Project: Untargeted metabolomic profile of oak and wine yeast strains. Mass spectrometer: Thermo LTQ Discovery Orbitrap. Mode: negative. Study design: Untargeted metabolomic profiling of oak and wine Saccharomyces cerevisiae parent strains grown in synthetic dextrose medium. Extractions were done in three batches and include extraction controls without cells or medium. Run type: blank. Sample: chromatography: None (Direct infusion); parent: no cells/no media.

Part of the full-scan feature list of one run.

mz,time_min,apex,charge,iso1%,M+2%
198.955,0.28,2.6e4,-,-,-
334.897,0.28,1.1e5,-,-,-
195.807,0.28,6.6e4,-,-,-
78.967,0.28,5.2e4,-,-,-
178.963,0.28,4.1e4,-,-,-
171.140,0.28,3.8e4,-,-,-
178.020,0.30,3.3e4,-,-,-
223.130,0.30,2.2e4,-,-,-
298.914,0.31,5.4e4,-,-,-
352.225,0.31,3.4e4,-,-,-
139.036,0.32,4.4e4,-,-,-
172.930,0.32,3.6e4,-,-,-
173.958,0.33,2.8e4,-,-,-
83.048,0.33,2.2e4,-,-,-
216.005,0.35,4.0e4,-,-,-
116.963,0.36,6.0e4,-,-,-
225.008,0.36,4.3e4,-,-,-
119.108,0.36,2.9e4,-,-,-
336.899,0.37,4.6e4,-,-,-
196.866,0.37,2.9e4,-,-,-
78.967,0.38,4.3e4,-,-,-
314.874,0.38,3.4e4,-,-,-
171.139,0.38,3.3e4,-,-,-
338.860,0.39,3.1e4,-,-,-
425.259,0.42,3.5e4,-,-,-
196.964,0.42,2.8e4,-,-,-
783.220,0.44,3.7e4,-,-,-
270.881,0.44,3.6e4,-,-,-
75.963,0.44,3.2e4,-,-,-
172.929,0.45,3.1e4,-,-,-
357.073,0.45,3.1e4,-,-,-
59.051,0.46,1.8e5,-,-,-
195.940,0.46,3.8e4,-,-,-
400.869,0.46,3.8e4,-,-,-
236.912,0.46,3.8e4,-,-,-
354.866,0.46,3.3e4,-,-,-
260.880,0.46,3.3e4,-,-,-
66.086,0.46,2.8e4,-,-,-
78.967,0.47,4.8e4,-,-,-
274.897,0.48,2.3e4,-,-,-
216.005,0.49,3.9e4,-,-,-
292.954,0.50,3.2e4,-,-,-
486.018,0.50,5.4e4,-,-,-
196.914,0.51,5.8e4,-,-,-
214.914,0.51,2.7e4,-,-,-
76.964,0.54,3.2e4,-,-,-
318.120,0.54,3.3e4,-,-,-
196.864,0.55,2.9e4,-,-,-
196.937,0.55,2.4e4,-,-,-
94.981,0.57,2.9e6,-,-,-
258.894,0.58,3.9e4,-,-,-
78.967,0.58,3.1e4,-,-,-
354.866,0.58,3.5e4,-,-,-
196.867,0.58,2.5e4,-,-,-
311.296,0.59,5.0e4,-,-,-
699.864,0.59,4.3e4,-,-,-
298.914,0.61,5.0e4,-,-,-
195.802,0.61,4.0e4,-,-,-
288.896,0.63,4.5e4,-,-,-
314.874,0.63,3.8e4,-,-,-
326.853,0.63,3.3e4,-,-,-
399.748,0.65,3.8e4,-,-,-
317.162,0.67,2.2e4,-,-,-
314.890,0.67,3.1e4,-,-,-
357.070,0.68,3.7e4,-,-,-
66.086,0.71,2.4e4,-,-,-
